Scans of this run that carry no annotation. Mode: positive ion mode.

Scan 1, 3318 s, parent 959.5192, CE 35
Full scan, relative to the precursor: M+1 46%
       m/z  INTENSITY
  599.4685        100
  937.3198         59

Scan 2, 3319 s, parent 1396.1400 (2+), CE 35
       m/z  INTENSITY
 1990.9452        100
 1851.1101         74
 1987.6307         57
 1955.8578         52
 1863.1111         48
 1969.5753         48
 1997.2361         29
 1941.3807         28
 1846.4032         14
 1957.3778         14
 1790.3422         14
 1792.4280         13
 1995.3860         13
 1878.0168         12
 1852.5095         11
 1919.6019          8
 1953.0652          8
 1999.2445          6

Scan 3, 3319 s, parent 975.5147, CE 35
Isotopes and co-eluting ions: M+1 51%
       m/z  INTENSITY
  457.1189        100
  597.8961         55
  439.4236         53
  744.3825         51
  615.1340         50
  616.5475         47
  457.8444         42
  633.1398         42
  812.9639         32
  580.6005         26
  339.1575         21
  615.7621         21
  422.3826         18
  814.2011         15
  300.8448         14
  410.2762         13
  484.0923         12
  598.6730         12

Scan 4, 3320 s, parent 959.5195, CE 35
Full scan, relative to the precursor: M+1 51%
       m/z  INTENSITY
  941.4805        100
  914.9800         54

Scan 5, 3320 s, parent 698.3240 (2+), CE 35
       m/z  INTENSITY
  828.6767        100
  256.6016         37
  601.6609         28
  571.4973         26
  537.3276         24
  655.3120         24
 1058.1226         20
  987.6291         17
  680.7588         15
  644.8729          9

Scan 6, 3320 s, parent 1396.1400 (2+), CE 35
       m/z  INTENSITY
 1954.7556        100
 1999.5211         38
 1988.0594         29
 1864.4640         24
 1946.1356         18
 1943.7810         12
 1960.2235         11
 1929.1481          8
 1959.3031          8
 1963.3049          7
 1961.3165          7
 1945.4904          6
 1962.3380          5
 1955.4728          5
 1975.4899          5
 1887.8575          5
 1966.7689          4
 1947.9994          4

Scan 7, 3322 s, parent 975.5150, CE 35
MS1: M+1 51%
       m/z  INTENSITY
  814.3410        100
  615.2811         93
  458.3098         54
  651.2718         44
  327.4055         29
  382.0060         26
  616.2357         25
  944.6768         25
  579.7036         22
  727.7923         22
  812.9960         21
  853.3276         20
  597.1496         19
  419.4374         11
  439.6761          9
  421.2834          7
  368.4236          5
  964.3806          5

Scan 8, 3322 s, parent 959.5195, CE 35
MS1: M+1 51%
       m/z  INTENSITY
  942.5229        100
  778.5743         33
  900.8524         17
  578.3904         15
  933.2401         13
  599.2853         10

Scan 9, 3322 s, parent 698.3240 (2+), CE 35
       m/z  INTENSITY
  681.5519        100
  527.2301         68
  625.3686         60
 1149.4189         39
  663.1231         32
  497.5081         27
  443.4745         26
  951.7973         26
  330.2568         26
  403.0895         25
  560.5612         20
  453.3975         11
  666.1030         11
  415.6548         11
  557.3170          9

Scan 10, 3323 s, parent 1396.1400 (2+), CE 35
       m/z  INTENSITY
 1943.9406        100
 1995.8129         53
 1903.0604         43
 1982.0560         41
 1955.2789         38
 1918.0629         31
 1867.5344         31
 1900.1600         23
 1872.8207         20
 1978.1569         16
 1951.4690         16
 1895.8287         15
 1989.7128         14
 1982.8136         14
 1931.2781         14
 1957.5492         13
 1970.9382         13
 1980.5004         11

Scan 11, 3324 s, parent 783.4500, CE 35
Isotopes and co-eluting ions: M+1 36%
       m/z  INTENSITY
  442.8602        100
  491.5526         94
  657.8123         69
  765.2501         35
  517.6108         34
  651.0695         20

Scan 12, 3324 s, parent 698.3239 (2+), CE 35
       m/z  INTENSITY
  600.7895        100
 1330.0012         97
  983.1862         97
  689.9808         60
  385.1029         36
  524.2063         35
  726.3160         33
  918.2267         27
  248.9276         20
 1081.2179         20
  661.9849         16

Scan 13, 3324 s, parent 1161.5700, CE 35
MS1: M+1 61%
       m/z  INTENSITY
  458.9728        100
 1027.3041         66
  948.0522         54
  905.5913         34

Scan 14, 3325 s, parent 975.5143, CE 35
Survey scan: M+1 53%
       m/z  INTENSITY
  659.3214        100
  678.3699         84
  617.1332         72
  959.4781         52
  691.4647         39
  867.5136         35

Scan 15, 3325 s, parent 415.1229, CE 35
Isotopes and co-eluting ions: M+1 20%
       m/z  INTENSITY
  228.8893        100
  288.8427         91
  168.8212         43
  127.0320         34
  187.0393         16
  397.2795          4
  139.0496          3
  396.3511          2
  210.8722          2
  294.9495          2
  354.9861          2
  230.8340          1

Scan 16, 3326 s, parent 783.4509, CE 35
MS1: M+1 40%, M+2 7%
       m/z  INTENSITY
  769.1234        100
  633.4365         66
  625.2524         39
  730.0091         39
  747.4301         32
  410.4773         30
  417.4076         18
  635.3166         17
  285.2944         14
  771.3647         14

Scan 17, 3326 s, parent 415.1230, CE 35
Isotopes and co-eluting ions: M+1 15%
       m/z  INTENSITY
  228.8784        100
  288.9788         89
  168.8106         51
  126.8953         28
  186.9015         13
  288.3505         10
  397.1277          3
  210.8799          1
  300.3558          1
  314.3522          1

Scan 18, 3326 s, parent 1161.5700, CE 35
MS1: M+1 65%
       m/z  INTENSITY
 1117.9912        100
 1076.6852         56
  377.5333          9

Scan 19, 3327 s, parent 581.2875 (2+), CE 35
       m/z  INTENSITY
  563.1146        100
  449.3231         27
 1012.9773         26
  312.9605         25
  459.3058         23
  293.3549         23
  229.2247         15
  351.4492         13
  419.1012         13
  437.6228         12
  499.5007         11
  381.3615         11
  358.8301         10
  255.2112         10
  337.8995          9
  282.1393          9
  167.3446          8
  332.9757          7

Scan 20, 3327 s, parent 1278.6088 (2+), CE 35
       m/z  INTENSITY
 1963.6241        100
 1978.6454         30
 1954.9489         30
 1986.9783         27
 1944.0822         25
 1916.1996         20
 1906.5675         18
 1992.4738         16
 1880.0836         16
 1806.6744         15
 1988.7872         15
 1980.2057         15
 1971.3055         14
 1996.1516         13
 1989.4572         11
 1877.4852         11
 1918.2601         11
 1956.7814         10

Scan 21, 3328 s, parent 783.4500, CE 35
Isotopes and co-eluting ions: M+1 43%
       m/z  INTENSITY
  657.3596        100
  765.5034         46
  665.3361         42
  555.2842         26
  269.2819         26
  743.2819         23
  692.6110         18

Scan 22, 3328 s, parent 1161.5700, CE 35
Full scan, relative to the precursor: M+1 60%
       m/z  INTENSITY
  926.3889        100
 1005.4900         95
  837.4500         37
 1130.7317         36
  571.5013         31
  439.1886         22
  659.3875         18

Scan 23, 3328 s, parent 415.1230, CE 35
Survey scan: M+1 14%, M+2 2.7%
       m/z  INTENSITY
  228.8892        100
  288.9178         97
  126.9266         24
  187.0415         14
  210.7846          2
  372.8501          1

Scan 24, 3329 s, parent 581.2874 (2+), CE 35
       m/z  INTENSITY
  419.2513        100
  569.1486         94
  271.0658         77
  562.7636         69
  563.3771         64
  512.8367         62
  508.0786         60
  281.3257         44
  333.1564         43
  423.7674         43
  353.0668         36
  405.8608         35
  315.0186         35
  835.9792         34
  297.3273         32
  215.8734         32
  263.8398         31
  218.1990         24

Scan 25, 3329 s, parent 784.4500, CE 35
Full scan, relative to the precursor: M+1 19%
       m/z  INTENSITY
  759.5602        100
  464.2318         86
  594.4217         64
  766.6990         59
  752.6277         53
  756.3832         46
  672.6171         35
  695.0279         30
  711.4518         28
  247.1425         20
  478.3730         15

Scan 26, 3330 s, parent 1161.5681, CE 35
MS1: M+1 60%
       m/z  INTENSITY
 1140.1379        100
 1135.8389         61
  576.8496         15
  838.2592         12
 1057.2017         12

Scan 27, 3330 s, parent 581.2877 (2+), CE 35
       m/z  INTENSITY
  523.8696        100
  563.9694         73
  374.8407         60
  494.3144         55
  562.0823         54
  565.6129         54
  545.3234         51
  519.3675         50
  253.1707         48
  554.5339         45
  447.3630         42
  295.3940         40
  521.3843         39
  417.4263         39
  535.5506         37
  394.4487         33
  414.7080         28
  301.2913         27

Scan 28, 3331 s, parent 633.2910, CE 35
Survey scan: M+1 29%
       m/z  INTENSITY
  601.2411        100
  510.2176         32
  460.3422          6
  478.1252          3
  287.1532          1
  615.2520          1

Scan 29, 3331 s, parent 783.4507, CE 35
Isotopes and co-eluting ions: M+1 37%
       m/z  INTENSITY
  457.1755        100
  658.9158         39
  766.0045         30
  286.2595         25
  351.1000         18
  382.2038         16
  752.4608         15
  379.1206         13
  615.4671         12
  422.4886         12

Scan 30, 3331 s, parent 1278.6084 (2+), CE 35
       m/z  INTENSITY
 1981.1942        100
 1957.3285         89
 1952.4719         51
 1978.5792         50
 1916.2347         45
 1934.7118         45
 1991.2216         40
 1907.4456         32
 1968.8440         32
 1941.3147         30
 1973.9369         29
 1883.5432         26
 1964.4055         18
 1998.4026         17
 1994.9760         17
 1887.0040         15
 1802.0774         15
 1968.2302         15

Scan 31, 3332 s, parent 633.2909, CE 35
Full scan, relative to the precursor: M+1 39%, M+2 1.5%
       m/z  INTENSITY
  601.3003        100
  510.2716         27
  460.2778          5
  478.2330          4
  287.2753          1
  557.0933          1

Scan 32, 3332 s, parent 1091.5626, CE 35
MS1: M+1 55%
       m/z  INTENSITY
  862.6405        100
  923.2511         99
  944.3806         65
  811.8337         20
  452.2010         18
  903.3230         13

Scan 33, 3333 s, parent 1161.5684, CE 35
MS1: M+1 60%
       m/z  INTENSITY
  838.2899        100
 1143.9788         81
 1004.5325         61
 1013.4065         43
  350.7277         24
  848.6301         18

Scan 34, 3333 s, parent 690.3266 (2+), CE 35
       m/z  INTENSITY
  653.8355        100
  818.5018         78
  672.1900         77
  565.7300         63
  658.3846         62
 1012.4834         50
  442.4896         45
  747.2670         44
  860.1810         40
  600.5524         37
  509.8353         35
  421.2005         33
  989.3006         33
  518.6155         31
  646.5194         29
 1104.3833         27
  581.7043         21
  886.8438         21

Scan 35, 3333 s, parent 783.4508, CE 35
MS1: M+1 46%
       m/z  INTENSITY
  771.8605        100
  518.4830         61
  552.0920         56
  710.4047         52
  555.8101         50
  503.0569         43
  748.5591         40
  545.3519         37
  634.2018         35
  724.4562         21

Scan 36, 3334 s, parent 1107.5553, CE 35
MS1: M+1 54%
       m/z  INTENSITY
  897.0059        100
  798.1949         77
  543.6769         64
  615.1982         50

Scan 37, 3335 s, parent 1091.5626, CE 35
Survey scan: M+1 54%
       m/z  INTENSITY
 1032.1174        100
 1059.2701         15
  647.7256         10
  331.9173          8
  915.7749          7

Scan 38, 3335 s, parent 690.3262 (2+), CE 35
       m/z  INTENSITY
  658.2894        100
  634.8807         59
  900.6902         48
  371.0924         43
  207.4010         40
  823.1700         39
  502.3831         36
  881.6804         35
  518.6639         34
  527.2456         34
  631.9858         33
  311.0618         32
  670.2376         31
  561.5200         29
  560.6437         26
  609.5353         26
  595.6539         26
  495.9987         25

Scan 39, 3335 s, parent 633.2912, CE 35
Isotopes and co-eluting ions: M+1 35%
       m/z  INTENSITY
  601.2448        100
  510.2295         17
  460.3177          4
  478.2243          3
  287.2453          1
  556.9985          1

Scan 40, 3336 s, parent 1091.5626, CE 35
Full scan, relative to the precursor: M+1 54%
       m/z  INTENSITY
 1069.3958        100
  304.1643         67
  932.9524         28

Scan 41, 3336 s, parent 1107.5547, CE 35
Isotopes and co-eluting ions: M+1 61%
       m/z  INTENSITY
  451.0052        100
  839.1078         56
  704.4670         36
  328.2430         28
  908.8721         25

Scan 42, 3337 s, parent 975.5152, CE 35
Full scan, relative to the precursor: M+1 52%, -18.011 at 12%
       m/z  INTENSITY
  922.3790        100
  517.1432         63
  633.1921         57
  809.1642         40
  855.7277         31
  957.6472         30
  596.5443         28
  439.2925         25
  599.2609         25
  871.3365         24
  794.5767         24
  585.1423         22
  651.1895         20
  320.6870         19
  650.5698         18
  457.5261         17
  455.3303         15
  813.3199         15

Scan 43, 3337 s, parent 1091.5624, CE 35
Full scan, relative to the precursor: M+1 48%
       m/z  INTENSITY
  863.6083        100
  915.8044         80
  484.5562         49
 1046.5282         49
 1059.3081         27
  888.1802         26

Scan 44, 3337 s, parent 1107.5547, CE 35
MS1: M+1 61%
       m/z  INTENSITY
  724.2477        100

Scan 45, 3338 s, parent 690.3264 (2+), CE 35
       m/z  INTENSITY
  461.3899        100
  672.6628         57
  887.5879         52
  658.3117         48
  678.9929         48
  550.0458         41
  556.9003         41
  870.7175         40
  418.8810         28
  712.9446         23
  613.3544         22
  604.2263         21
  656.8350         20
  527.0964         19
  630.1835         18
 1053.3617         18
  616.4561         18
  197.2954         17

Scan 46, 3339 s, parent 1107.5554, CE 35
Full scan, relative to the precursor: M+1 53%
       m/z  INTENSITY
 1079.4954        100
  885.7695         81
  636.7561         48
  539.8579         45
  659.5283         38
 1025.0940         30
  759.1704         16

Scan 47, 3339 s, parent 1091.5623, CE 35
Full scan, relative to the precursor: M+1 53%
       m/z  INTENSITY
 1083.5172        100
  633.2690         54
 1013.6978         36
  726.5441         21
  358.0847         19
  426.3857          7

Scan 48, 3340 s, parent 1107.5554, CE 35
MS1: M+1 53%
       m/z  INTENSITY
  716.2380        100
 1011.2502         38

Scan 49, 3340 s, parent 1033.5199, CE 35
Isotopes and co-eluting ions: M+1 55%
       m/z  INTENSITY
 1009.9596        100
  984.5303         46
  773.6043         38
  573.0654         15
  620.1223         10
  953.8336          8
  829.3776          8
  673.4187          7

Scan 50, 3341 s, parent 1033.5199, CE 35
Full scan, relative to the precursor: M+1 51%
       m/z  INTENSITY
  721.8945        100
 1010.4244         93
  437.3498         37
  647.2300         30
  665.9415         21

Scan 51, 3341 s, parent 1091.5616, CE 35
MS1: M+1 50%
       m/z  INTENSITY
  918.6700        100
  686.2170         23
  646.6160         13

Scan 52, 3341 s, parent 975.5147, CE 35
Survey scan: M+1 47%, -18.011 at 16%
       m/z  INTENSITY
  615.4103        100
  439.2799         95
  850.5348         49
  679.3820         48
  291.1396         28
  357.2191         15

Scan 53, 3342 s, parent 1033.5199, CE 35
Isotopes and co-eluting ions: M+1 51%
       m/z  INTENSITY
 1016.5280        100
  872.5707         89
  786.7445         64
  758.9210         38
  708.9966         37
  680.2654         19

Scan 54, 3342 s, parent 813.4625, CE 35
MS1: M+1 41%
       m/z  INTENSITY
  615.4969        100
  457.3897         90
  439.3323         81
  421.4832         52
  633.2044         49
  597.3716         43
  579.3474         43
  614.8611         33
  795.5436         18
  567.1681         10
  351.3179          7
  474.8482          6
  796.4150          5
  435.0251          5
  433.0499          4
  569.6085          3
  650.1942          3
  320.2264          3

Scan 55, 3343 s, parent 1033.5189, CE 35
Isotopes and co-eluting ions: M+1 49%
       m/z  INTENSITY
  488.5258        100
  682.8943         83
  703.4642         63
  780.0480         35
  665.7784         19

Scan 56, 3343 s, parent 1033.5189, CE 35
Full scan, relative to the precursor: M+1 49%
       m/z  INTENSITY
  872.3394        100
  386.3513         27

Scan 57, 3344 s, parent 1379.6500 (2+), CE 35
       m/z  INTENSITY
 1954.8319        100
 1976.7708         18
 1983.0052         18
 1973.7532         11
 1856.4335          9
 1952.7328          9
 1982.1243          7
 1883.8705          7
 1935.2639          5
 1998.9293          5
 1903.8767          4
 1985.2677          3
 1972.3552          3
 1931.3077          3
 1946.4215          2
 1629.1155          2
 1994.3503          2
 1936.7765          2

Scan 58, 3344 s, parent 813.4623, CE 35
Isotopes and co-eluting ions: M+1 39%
       m/z  INTENSITY
  615.3723        100
  439.3176         46
  457.2859         39
  597.4462         28
  633.1376         21
  421.4071         20
  579.4332          8
  781.5728          7
  393.4237          5
  355.0881          5
  735.3371          5
  517.5819          4
  651.1054          4
  409.4799          3
  561.0971          2
  474.9280          2
  769.4846          2
  320.6524          2

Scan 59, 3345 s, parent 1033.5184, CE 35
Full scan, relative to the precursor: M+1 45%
       m/z  INTENSITY
 1016.6448        100
  595.7584        100
  816.4696         74
  711.6423         56

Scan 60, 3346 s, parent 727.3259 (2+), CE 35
       m/z  INTENSITY
  869.2356        100
  703.5247         72
  708.5126         68
  490.9980         66
  225.3350         57
  584.4169         56
  815.3882         50
  878.2488         48
 1167.5328         45
  824.5896         37
  857.3524         32
  564.5601         28
  695.1431         25
  879.1664         23
 1013.3757         20
 1163.4734         19
 1271.5350         17
  691.5314         16

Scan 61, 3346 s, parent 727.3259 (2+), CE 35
       m/z  INTENSITY
  692.2552        100
  666.4096         78
  474.1823         71
  683.4512         70
  991.3209         70
  963.7075         69
  565.2007         61
  630.3336         50
  646.0211         50
  709.3487         49
  595.3411         47
 1123.2051         46
  331.7051         44
  422.5571         44
  812.8539         41
  813.6852         35
  245.9199         34
  472.8116         33

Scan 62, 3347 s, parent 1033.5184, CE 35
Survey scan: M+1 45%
       m/z  INTENSITY
  621.6492        100
 1017.1282         72
  859.3459         52
  775.3040         47
  539.5470         43
  991.4933         42
  485.0694         22
  841.6479         17

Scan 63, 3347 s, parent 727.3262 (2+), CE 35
       m/z  INTENSITY
  906.8036        100
  641.8930         85
  691.4161         83
  803.3115         72
  931.1909         69
  653.9639         62
 1032.0790         49
 1322.7516         42
  630.1783         40
  645.3871         39
  251.1742         36
  811.9648         33
  565.6570         31
  667.3117         31
  919.0510         24
  695.1144         23
  332.3230         23
  621.8479         23

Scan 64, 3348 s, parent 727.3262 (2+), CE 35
       m/z  INTENSITY
  714.2751        100
  883.3911         57
  646.2765         35
  642.2972         26
  709.4906         26
  950.0870         23
  851.3245         20
  623.5029         19
  707.6160         17
  564.7270         16
  437.3417         13
  432.0375         12
  783.0895         12
  625.2066         12
  683.2176         11
  935.5157         10
  665.3615          8
  416.5579          8

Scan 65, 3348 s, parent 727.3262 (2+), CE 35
       m/z  INTENSITY
  716.1420        100
 1124.1479         65
  397.3088         55
  991.4973         52
  729.8078         41
  992.1649         31
  460.0916         30
 1186.5239         29
  474.0714         27
  696.5347         26
  411.2535         24
  684.9803         23
  710.3682         21
  479.1423         20
  968.4580         19
  385.3312         18
  337.6937         17
  368.2502         17

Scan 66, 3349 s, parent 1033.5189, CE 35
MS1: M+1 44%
       m/z  INTENSITY
  482.8522        100

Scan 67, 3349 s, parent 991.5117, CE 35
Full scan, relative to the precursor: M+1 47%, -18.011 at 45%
       m/z  INTENSITY
  631.2059        100
  437.2306         84
  473.2501         54
  582.8988         51
  455.3800         39
  424.9813         36
  613.4070         30
  708.3118         30
  667.0488         27
  829.3179         23
  567.8073         22
  585.4803         21
  649.2225         17
  595.3375         11

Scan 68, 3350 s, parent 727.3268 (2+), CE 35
       m/z  INTENSITY
  931.9607        100
  881.6860         69
  380.4330         52
  693.7037         31
  594.6729         29
 1015.5027         29
  765.6851         25
 1023.5273         24
  667.9910         21
  878.3760         21
  576.2918         18
  663.6044         16
 1129.2889         15
  630.0701         15
  766.3953         14
  615.2462         11
  923.3904         10
  568.1668         10

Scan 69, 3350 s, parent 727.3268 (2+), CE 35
       m/z  INTENSITY
  818.4835        100
  276.1776         79
  661.3512         50
  558.0645         46
  403.6898         43
  650.3224         43
 1081.7178         38
 1243.0421         34
  388.0151         33
  923.3336         30
  639.2770         27
  663.1114         27
  745.3214         26
  986.3942         23
  434.5552         23
  480.4562         22
  520.4363         22
  665.1526         20

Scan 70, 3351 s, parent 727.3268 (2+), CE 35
       m/z  INTENSITY
 1124.0365        100
  992.0437         88
  713.5280         31
  663.2231         27
  709.7468         15
  711.4480         15
  623.1405         15
  573.5146         15
  867.8353         15
  689.8134         15
  403.4505         13
  350.1389         12
 1123.0026         12
  420.2145         11
  453.1305         10
  867.0739          9
  990.9433          9
  830.3961          8

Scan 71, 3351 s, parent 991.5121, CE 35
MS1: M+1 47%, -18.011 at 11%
       m/z  INTENSITY
  829.0206        100
  613.3179         24
  473.2562         20
  425.2288         17
  419.3814         16
  437.2896         16
  455.4799         13
  630.6597         12
  474.7196         12
  595.4302         11
  833.3651         11
  649.0112         11
  631.3514          9
  338.8940          7
  440.5327          6
  853.0927          5
  703.1125          4
  490.9313          4

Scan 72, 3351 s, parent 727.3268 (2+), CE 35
       m/z  INTENSITY
  668.6707        100
 1077.4720         95
  834.6839         80
  710.7509         54
  444.8038         54
  654.3470         51
  701.2530         49
  987.8475         48
  922.1201         46
 1041.3513         46
  582.5776         41
  711.5122         41
  871.3489         39
 1297.3119         31
  682.2515         26
  407.1980         26
  986.2327         25
  556.1475         24

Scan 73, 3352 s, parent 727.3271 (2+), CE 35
       m/z  INTENSITY
  991.2580        100
  662.6332         58
 1123.3879         57
  878.2761         47
 1124.4308         43
  566.6067         36
  654.1180         36
  498.4107         34
  331.9806         33
  973.3716         32
  710.2615         32
  470.0264         29
  352.2439         28
  666.4890         24
  488.3218         23
  836.8683         22
  837.9269         21
  709.5573         16

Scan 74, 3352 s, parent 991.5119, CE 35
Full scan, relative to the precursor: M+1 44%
       m/z  INTENSITY
  631.4205        100
  829.1102         72
  437.3860         60
  439.2112         51
  473.2684         49
  893.8779         42
  455.3104         36
  379.2936         36
  397.4399         35
  828.1945         29
  613.4473         28
  666.9164         28
  871.6270         27
  391.4227         24
  973.4572         22
  648.8010         22
  501.0726         20
  490.8287         20

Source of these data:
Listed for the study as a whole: food metagenome, blank sample
Instrument: LTQ-FT (Thermo Fisher Scientific)
This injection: food: Tofu; organism: food metagenome
Dataset: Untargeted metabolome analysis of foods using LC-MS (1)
